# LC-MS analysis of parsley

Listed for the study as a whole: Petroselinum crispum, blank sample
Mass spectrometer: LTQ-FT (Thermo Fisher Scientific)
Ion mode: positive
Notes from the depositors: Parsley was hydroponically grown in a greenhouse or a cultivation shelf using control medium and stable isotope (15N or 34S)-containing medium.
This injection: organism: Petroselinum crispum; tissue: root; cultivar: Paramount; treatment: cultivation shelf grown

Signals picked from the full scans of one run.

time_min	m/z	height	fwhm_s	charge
61.91	562.2577	3.3e4	11	-
61.91	570.3042	3.1e4	11	-
61.94	552.4496	1.9e4	13	-
61.98	106.2095	7.7e4	17	-
61.98	161.8095	6.3e4	7	-
61.98	113.4541	5.8e4	19	-
61.98	571.2908	5.3e4	9	-
61.98	570.2618	3.9e4	9	-
61.98	188.3123	2.6e4	15	-
61.98	561.3001	2.3e4	19	-
61.98	106.2807	2.1e4	11	-
62.02	169.8773	1.0e5	11	-
62.02	169.9676	9.6e4	9	-
62.02	113.2942	8.6e4	15	-
62.02	106.2798	7.8e4	11	-
62.02	562.2695	7.7e4	11	-
62.02	106.2098	7.7e4	17	-
62.02	169.7871	7.5e4	13	-
62.02	170.0581	7.4e4	11	-
62.02	113.2532	7.4e4	11	-
62.02	106.1743	7.2e4	17	-
62.02	106.1745	7.1e4	11	-
62.02	113.2542	6.9e4	13	-
62.02	106.2451	6.4e4	17	-
62.02	560.3175	6.1e4	13	-
62.02	571.3025	6.0e4	17	1
62.02	1132.0299	4.9e4	17	-
62.02	566.1908	4.1e4	19	-
62.02	130.7299	4.0e4	13	-
62.02	130.6763	3.9e4	11	-
62.02	566.1753	3.3e4	19	-
62.02	1120.6041	3.2e4	15	-
62.02	569.2375	3.1e4	17	-
62.02	113.0140	3.0e4	13	-
62.02	613.8511	3.0e4	11	-
62.02	567.2975	2.9e4	15	-
62.02	581.5438	2.9e4	21	-
62.02	309.0349	2.9e4	13	-
62.02	113.1332	2.8e4	17	-
62.02	188.5304	2.8e4	13	-
62.02	169.8765	2.7e4	13	-
62.02	851.6831	2.5e4	15	-
62.02	552.4673	2.5e4	17	-
62.02	106.1739	2.4e4	15	-
62.02	187.9798	2.4e4	15	-
62.02	261.4477	2.4e4	13	-
62.02	566.1217	2.3e4	15	-
62.02	566.3907	2.3e4	15	-
62.02	566.1366	2.3e4	17	3
62.02	274.1051	2.1e4	15	-
62.02	564.2216	2.0e4	17	-
62.02	566.4198	1.9e4	15	-
62.02	170.3292	1.9e4	15	-
62.02	566.0926	1.8e4	17	3
62.02	575.4227	1.7e4	19	-
62.02	563.2977	1.7e4	19	-
62.06	226.7888	1.1e5	13	-
62.06	161.8713	1.1e5	13	-
62.06	226.3472	1.1e5	13	-
62.06	125.8873	1.1e5	13	-
62.06	377.0560	1.1e5	13	3
62.06	141.5031	1.1e5	15	-
62.06	562.2866	1.1e5	15	-
62.06	141.5041	9.6e4	17	-
62.06	125.8378	9.4e4	13	-
62.06	189.3120	9.4e4	17	-
62.06	561.2921	9.0e4	11	-
62.06	188.3109	8.9e4	11	3
62.06	1123.5691	8.7e4	13	-
62.06	161.9737	8.7e4	13	-
62.06	125.9246	8.7e4	13	-
62.06	106.1040	8.6e4	11	-
62.06	1139.5801	8.4e4	13	1
62.06	106.3153	8.2e4	11	-
62.06	562.2469	7.7e4	19	1
62.06	378.3942	7.7e4	13	-
62.06	226.8287	7.5e4	13	-
62.06	548.2494	7.4e4	17	-
62.06	570.3158	7.1e4	19	-
62.06	169.7877	6.7e4	13	-
62.06	562.2153	6.3e4	17	-
62.06	169.6976	6.0e4	13	-
62.06	570.3485	5.9e4	17	-
62.06	226.5479	5.9e4	9	-
62.06	161.9533	5.9e4	13	-
62.06	1124.5497	5.8e4	13	-
62.06	308.9464	5.8e4	13	-
62.06	261.2974	5.7e4	13	-
62.06	125.9369	5.5e4	13	-
62.06	1137.5554	5.5e4	9	-
62.06	106.1392	5.5e4	15	-
62.06	226.7085	5.3e4	9	-
62.06	309.2451	5.3e4	13	-
62.06	377.8346	5.3e4	9	-
62.06	261.5110	5.3e4	13	-
62.06	261.1078	5.2e4	13	-
62.06	141.7540	5.2e4	17	-
62.06	309.2118	5.1e4	13	3
62.06	572.3240	5.1e4	13	-
62.06	170.1481	5.0e4	13	-
